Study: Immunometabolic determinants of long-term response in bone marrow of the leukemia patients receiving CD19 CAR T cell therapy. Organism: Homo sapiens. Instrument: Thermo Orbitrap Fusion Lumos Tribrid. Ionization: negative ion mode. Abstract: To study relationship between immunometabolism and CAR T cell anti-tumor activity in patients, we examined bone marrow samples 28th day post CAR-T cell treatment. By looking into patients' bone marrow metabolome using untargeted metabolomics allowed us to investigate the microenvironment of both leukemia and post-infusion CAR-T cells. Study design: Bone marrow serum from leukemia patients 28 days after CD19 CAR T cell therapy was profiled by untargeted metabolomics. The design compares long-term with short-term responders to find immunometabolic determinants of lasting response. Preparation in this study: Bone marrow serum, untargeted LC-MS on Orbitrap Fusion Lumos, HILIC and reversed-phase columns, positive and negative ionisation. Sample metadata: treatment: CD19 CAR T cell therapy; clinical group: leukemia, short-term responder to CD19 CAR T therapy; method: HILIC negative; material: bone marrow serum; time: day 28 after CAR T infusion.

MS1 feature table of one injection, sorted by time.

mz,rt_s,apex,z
376.0716,481,2.9e5,1
365.1169,481,1.6e5,-
188.0208,481,1.4e5,-
458.0751,481,1.4e5,1
447.1204,481,9.0e4,-
215.0396,481,7.4e4,-
339.1399,481,6.6e4,-
186.0884,482,3.3e5,-
173.0091,482,1.1e5,-
268.0915,482,7.8e4,-
130.0624,483,1.7e5,-
144.0302,484,8.2e4,-
358.9463,485,2.4e5,1
469.0297,485,1.4e5,1
440.9495,485,1.2e5,1
358.8919,485,8.9e4,-
276.9429,486,1.8e5,-
197.9632,486,9.7e4,-
146.9659,486,3.0e5,-
139.0262,486,8.7e4,-
254.9611,487,3.1e5,-
359.0985,487,7.4e4,-
118.0509,487,4.9e5,-
314.9281,487,1.8e5,1
236.9528,487,1.6e5,-
336.9099,487,1.0e5,-
336.9644,487,9.3e4,-
418.9131,487,7.5e4,1
334.9386,487,7.3e4,-
278.9975,487,7.3e4,-
412.2108,488,1.2e5,2
255.0963,488,9.2e4,-
446.0638,489,1.2e5,-
230.0646,489,8.7e4,-
173.0931,489,5.8e5,1
282.0571,489,3.6e5,1
176.0096,489,3.2e5,-
364.0604,489,2.6e5,1
423.0978,489,2.2e5,1
314.1335,489,1.6e5,-
